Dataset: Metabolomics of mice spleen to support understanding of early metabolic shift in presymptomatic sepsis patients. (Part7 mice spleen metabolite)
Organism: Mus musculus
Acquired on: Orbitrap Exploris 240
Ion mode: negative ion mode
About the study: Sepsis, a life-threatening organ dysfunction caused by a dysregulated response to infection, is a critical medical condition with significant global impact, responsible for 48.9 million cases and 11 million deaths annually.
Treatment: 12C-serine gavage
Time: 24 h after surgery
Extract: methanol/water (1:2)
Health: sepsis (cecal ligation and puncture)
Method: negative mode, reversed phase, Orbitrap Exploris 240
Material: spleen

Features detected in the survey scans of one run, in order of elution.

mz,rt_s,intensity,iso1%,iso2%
175.962,730,7.2e4,-,-
219.951,731,1.2e5,-,-
212.921,732,5.4e4,-,-
304.915,732,5.9e4,-,-
102.933,733,6.7e4,-,-
312.837,737,5.6e4,-,-
102.934,738,8.3e4,-,-
462.878,742,8.4e4,-,-
212.921,744,5.2e4,-,-
464.164,745,6.9e4,-,-
121.923,746,5.9e4,-,-
102.933,749,7.7e4,-,-
312.837,751,5.8e4,-,-
223.901,752,1.4e5,-,-
462.878,754,9.2e4,-,-
102.933,755,9.3e4,-,-
200.859,757,1.1e5,-,-
235.827,757,5.9e4,-,-
132.923,757,5.7e4,-,-
174.926,757,5.3e4,-,-
102.934,761,8.1e4,-,-
102.949,763,3.9e5,-,-
754.739,766,5.2e4,-,-
223.901,767,1.4e5,-,-
102.934,768,8.6e4,-,-
312.836,771,6.2e4,-,-
212.921,773,5.8e4,-,-
171.947,776,5.4e4,-,-
219.951,777,1.2e5,-,-
766.053,780,5.7e4,-,-
464.164,781,2.2e5,22,26
474.192,781,9.3e4,-,-
191.932,781,6.4e4,-,-
454.135,782,2.2e5,23,64
477.141,782,5.8e4,-,-
212.911,786,1.5e5,-,-
200.859,786,1.4e5,-,-
145.923,786,1.3e5,-,-
201.867,786,6.0e4,-,-
235.827,786,5.7e4,-,-
656.715,787,1.6e5,-,-
223.901,787,1.5e5,-,-
219.951,787,1.4e5,-,-
212.921,810,5.8e4,-,-
462.878,813,7.5e4,-,-
235.827,816,5.2e4,-,-
132.923,817,5.9e4,-,-
102.934,821,8.7e4,-,-
673.742,822,5.4e4,-,-
550.799,822,5.2e4,-,-
380.922,826,5.3e4,-,-
312.837,826,6.8e4,-,-
175.962,828,6.8e4,-,-
462.879,834,6.4e4,-,-
219.951,835,1.5e5,-,-
372.901,837,5.3e4,-,-
365.884,838,5.2e4,-,-
223.901,839,1.4e5,-,-
622.707,839,5.6e4,-,-
486.787,840,5.4e4,-,-
518.832,851,5.2e4,-,-
216.870,852,5.3e4,-,-
312.836,856,7.7e4,-,-
462.878,862,7.2e4,-,-
454.135,864,1.4e5,26,78
470.198,864,8.1e4,-,-
487.170,864,7.5e4,-,-
473.191,864,7.3e4,-,-
503.156,864,5.6e4,-,-
460.213,865,1.8e5,26,-
175.961,865,5.7e4,-,-
452.181,865,5.5e4,-,-
446.103,866,6.2e4,-,-
304.915,866,6.0e4,-,-
425.170,866,2.9e5,32,-
98.939,866,2.4e5,-,-
464.164,866,2.3e5,27,35
383.190,866,2.2e5,42,-
200.859,866,2.0e5,-,-
402.164,866,1.8e5,26,23
450.184,866,1.3e5,-,-
136.892,866,7.3e4,-,-
444.106,866,6.8e4,-,-
428.188,866,6.7e4,-,-
235.827,866,5.9e4,-,-
131.944,866,5.8e4,-,-
474.193,867,3.5e5,25,-
219.951,867,1.5e5,-,-
633.167,867,7.6e4,-,-
440.155,867,6.7e4,-,-
501.155,867,5.6e4,-,-
712.459,868,6.3e4,-,-
575.126,868,5.2e4,-,-
223.902,869,1.5e5,-,-
462.878,872,5.8e4,-,-
175.962,874,7.1e4,-,-
199.851,875,5.2e4,-,-
219.951,883,1.2e5,-,-
260.916,885,5.7e4,-,-
462.878,891,8.5e4,-,-
219.951,895,1.2e5,-,-
